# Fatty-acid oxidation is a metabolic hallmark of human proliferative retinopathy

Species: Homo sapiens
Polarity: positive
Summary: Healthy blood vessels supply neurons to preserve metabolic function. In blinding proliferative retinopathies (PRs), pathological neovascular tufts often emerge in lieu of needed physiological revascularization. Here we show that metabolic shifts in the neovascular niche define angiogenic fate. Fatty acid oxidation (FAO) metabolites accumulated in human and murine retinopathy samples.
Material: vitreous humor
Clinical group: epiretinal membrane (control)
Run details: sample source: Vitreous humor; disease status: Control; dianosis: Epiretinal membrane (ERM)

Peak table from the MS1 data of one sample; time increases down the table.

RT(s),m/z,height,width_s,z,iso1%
123,249.148,3.1e5,4,-,-
123,295.190,3.1e5,3,-,-
123,285.170,3.0e5,2,-,-
123,233.153,2.9e5,5,-,-
123,269.175,2.9e5,7,-,-
123,319.129,2.8e5,5,-,-
123,215.128,2.8e5,8,-,-
123,185.128,2.8e5,2,-,-
123,339.180,2.7e5,4,-,-
123,295.154,2.7e5,4,-,-
123,309.170,2.6e5,4,-,-
123,307.190,2.5e5,4,-,-
123,263.164,2.4e5,5,-,-
123,312.253,2.4e5,3,-,-
123,197.081,2.4e5,5,-,-
123,353.196,2.2e5,2,-,-
123,267.122,2.2e5,6,-,-
123,203.179,2.1e5,3,-,-
123,213.148,2.1e5,6,-,-
123,364.196,2.1e5,4,-,-
123,311.148,2.1e5,3,-,-
123,145.101,2.0e5,4,-,-
123,285.133,2.0e5,8,-,-
123,325.164,2.0e5,5,-,-
123,229.107,2.0e5,5,-,-
123,147.080,1.8e5,7,-,-
123,355.175,1.6e5,4,-,-
123,115.075,2.0e6,4,-,-
123,398.093,2.0e6,3,-,-
123,363.216,1.8e6,3,1,23
123,475.171,1.7e6,3,1,22
123,95.085,1.7e6,3,-,-
123,299.139,1.5e6,3,1,16
123,343.259,1.5e6,3,-,-
123,526.431,1.4e6,3,1,25
123,183.078,1.4e6,2,-,-
123,372.347,1.4e6,3,-,-
123,163.133,1.3e6,3,-,-
123,167.107,1.3e6,4,-,-
123,482.405,1.3e6,3,1,30
